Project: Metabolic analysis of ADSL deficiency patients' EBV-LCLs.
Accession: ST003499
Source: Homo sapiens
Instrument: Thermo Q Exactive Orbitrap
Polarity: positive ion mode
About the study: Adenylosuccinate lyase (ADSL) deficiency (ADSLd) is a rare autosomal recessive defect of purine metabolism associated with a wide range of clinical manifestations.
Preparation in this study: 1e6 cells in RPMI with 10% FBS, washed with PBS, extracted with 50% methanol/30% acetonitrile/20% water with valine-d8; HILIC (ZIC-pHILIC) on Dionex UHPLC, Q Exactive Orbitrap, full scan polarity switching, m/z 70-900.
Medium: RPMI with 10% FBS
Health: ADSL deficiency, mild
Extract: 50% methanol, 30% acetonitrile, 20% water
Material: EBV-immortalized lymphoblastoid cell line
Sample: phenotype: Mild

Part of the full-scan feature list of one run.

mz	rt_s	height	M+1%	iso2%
686.098	647	5.6e5	42	-
244.166	647	4.2e5	-	-
212.053	647	2.9e5	-	-
257.149	647	2.3e5	-	-
148.072	647	1.6e5	-	-
170.129	647	1.6e5	-	-
233.077	647	1.5e5	-	-
320.243	647	1.5e5	-	-
105.954	647	1.3e5	-	-
115.075	647	1.2e5	-	-
203.103	647	1.2e5	-	-
95.024	647	1.1e5	-	-
175.071	648	4.3e5	-	-
148.009	648	3.1e5	-	-
170.042	648	2.9e5	-	-
473.120	648	2.8e5	-	-
200.165	648	2.7e5	-	-
191.111	648	2.7e5	-	-
112.051	648	2.1e5	-	-
212.180	648	2.0e5	-	-
138.066	648	2.0e5	-	-
212.008	648	1.8e5	-	-
247.094	648	1.7e5	-	-
205.118	648	1.4e5	-	-
89.071	648	1.2e5	-	-
365.105	648	1.2e5	-	-
148.043	649	5.1e5	-	-
361.059	649	4.0e5	-	-
215.094	649	3.5e5	-	-
203.114	649	1.2e5	-	-
380.337	649	1.1e5	-	-
227.114	650	5.7e5	-	-
238.045	650	3.2e5	-	-
251.055	650	2.0e5	-	-
427.153	650	1.9e5	-	-
383.041	650	1.8e5	-	-
543.071	650	1.5e5	-	-
89.107	650	1.3e5	-	-
333.168	650	1.2e5	-	-
236.113	650	1.1e5	-	-
468.389	650	1.1e5	-	-
198.053	650	1.0e5	-	-
172.110	650	1.0e5	-	-
286.201	650	9.8e4	-	-
127.098	650	9.5e4	-	-
178.107	650	9.0e4	-	-
235.154	650	8.3e4	-	-
272.172	652	4.8e5	-	-
252.049	652	2.3e5	-	-
449.133	652	1.4e5	-	-
236.081	652	1.1e5	-	-
134.081	652	1.0e5	-	-
218.102	652	1.0e5	-	-
160.181	652	1.0e5	-	-
273.167	652	9.1e4	-	-
212.106	653	4.5e5	-	-
214.006	653	4.0e5	-	-
261.121	653	3.8e5	-	-
446.168	653	2.6e5	-	-
253.998	653	1.7e5	-	-
186.113	653	1.1e5	-	-
232.118	653	9.8e4	-	-
290.161	653	9.6e4	-	-
251.175	653	9.4e4	-	-
180.102	653	9.4e4	-	-
237.076	653	9.2e4	-	-
128.107	653	8.2e4	-	-
348.029	653	7.8e4	-	-
72.081	654	1.1e5	-	-
298.097	654	9.8e4	-	-
280.165	654	9.4e4	-	-
295.166	654	9.3e4	-	-
364.342	654	8.0e4	-	-
342.202	654	7.8e4	-	-
283.175	654	7.1e4	-	-
128.954	655	8.1e5	-	-
193.095	655	2.4e5	-	-
234.918	655	1.4e5	-	-
234.065	655	1.3e5	-	-
156.138	655	1.3e5	-	-
256.175	655	1.3e5	-	-
168.946	655	1.2e5	-	-
195.032	655	1.2e5	-	-
216.123	655	1.2e5	-	-
167.107	655	1.1e5	-	-
87.092	655	1.0e5	-	-
191.128	655	1.0e5	-	-
155.082	655	9.7e4	-	-
204.123	655	9.5e4	-	-
220.118	655	9.4e4	-	-
102.068	655	9.2e4	-	-
198.185	655	9.1e4	-	-
190.050	655	8.1e4	-	-
196.097	655	7.5e4	-	-
122.081	657	6.7e5	-	-
288.225	657	1.5e5	-	-
144.102	657	1.4e5	-	-
185.092	657	1.3e5	-	-
109.076	657	1.2e5	-	-
114.055	657	1.1e5	-	-
637.135	657	1.1e5	-	-
244.079	657	1.1e5	-	-
270.181	657	1.1e5	-	-
123.092	657	1.0e5	-	-
212.178	657	9.9e4	-	-
169.097	657	9.5e4	-	-
137.984	657	9.3e4	-	-
372.186	657	9.2e4	-	-
74.060	657	8.9e4	-	-
118.082	657	8.6e4	-	-
107.070	657	8.5e4	-	-
182.081	657	7.7e4	-	-
174.076	657	7.5e4	-	-
560.161	657	7.2e4	-	-
173.081	657	7.1e4	-	-
405.199	658	2.4e5	-	-
239.983	658	2.2e5	-	-
332.185	658	2.1e5	-	-
172.097	658	1.8e5	-	-
447.160	658	1.3e5	-	-
333.177	658	1.3e5	-	-
140.071	658	1.0e5	-	-
142.123	658	9.9e4	-	-
247.129	658	9.6e4	-	-
250.988	658	9.1e4	-	-
174.992	658	9.0e4	-	-
228.269	658	8.9e4	-	-
183.113	658	7.7e4	-	-
98.984	659	3.8e5	-	-
127.087	659	2.3e5	-	-
219.097	659	2.2e5	-	-
120.066	659	2.1e5	-	-
198.112	659	1.8e5	-	-
339.621	659	1.6e5	-	-
158.173	659	1.2e5	-	-
180.159	659	1.2e5	-	-
164.092	659	1.1e5	-	-
158.118	659	9.4e4	-	-
175.108	659	9.1e4	-	-
309.204	659	8.5e4	-	-
128.082	659	8.1e4	-	-
333.028	660	4.7e5	-	-
199.990	660	3.6e5	-	-
355.010	660	3.1e5	-	-
145.134	660	2.4e5	-	-
212.128	660	2.4e5	-	-
118.089	660	2.2e5	-	-
116.034	660	2.1e5	-	-
110.060	660	1.5e5	-	-
222.170	660	1.3e5	-	-
254.045	660	1.3e5	-	-
113.071	660	1.3e5	-	-
74.024	660	1.3e5	-	-
131.118	660	1.2e5	-	-
461.138	660	1.2e5	-	-
430.071	660	9.2e4	-	-
183.102	660	9.0e4	-	-
151.112	660	8.9e4	-	-
215.023	660	8.8e4	-	-
88.039	662	5.5e5	-	-
157.061	662	1.7e5	-	-
383.056	662	1.6e5	-	-
117.074	662	9.7e4	-	-
125.000	663	6.9e5	-	-
198.085	663	4.9e5	-	-
162.076	663	4.0e5	-	-
242.158	663	1.4e5	-	-
98.984	664	6.9e5	-	-
361.075	664	5.4e5	-	-
526.431	664	1.8e5	-	-
339.108	665	4.9e5	-	-
473.138	665	4.7e5	-	-
606.249	665	3.0e5	-	-
86.096	665	2.7e5	-	-
239.149	665	2.6e5	-	-
513.139	665	2.1e5	-	-
86.096	665	1.1e5	-	-
339.093	665	1.0e5	-	-
102.091	667	5.2e5	-	-
80.973	667	1.2e5	-	-
184.089	668	9.2e5	-	-
263.050	668	8.1e5	-	-
377.150	668	4.4e5	-	-
340.028	668	4.2e5	-	-
550.206	668	4.0e5	-	-
428.179	668	3.0e5	-	-
306.076	668	2.7e5	-	-
183.469	668	2.5e5	-	-
638.193	668	2.4e5	-	-
184.681	668	1.3e5	-	-
469.070	668	1.2e5	-	-
91.979	668	9.7e4	-	-
81.045	669	6.1e5	-	-
270.148	669	5.6e5	-	-
166.026	669	5.2e5	-	-
297.588	669	4.9e5	-	-
86.096	669	4.4e5	-	-
71.072	669	2.5e5	-	-
308.579	669	1.3e5	-	-
164.982	669	1.0e5	-	-
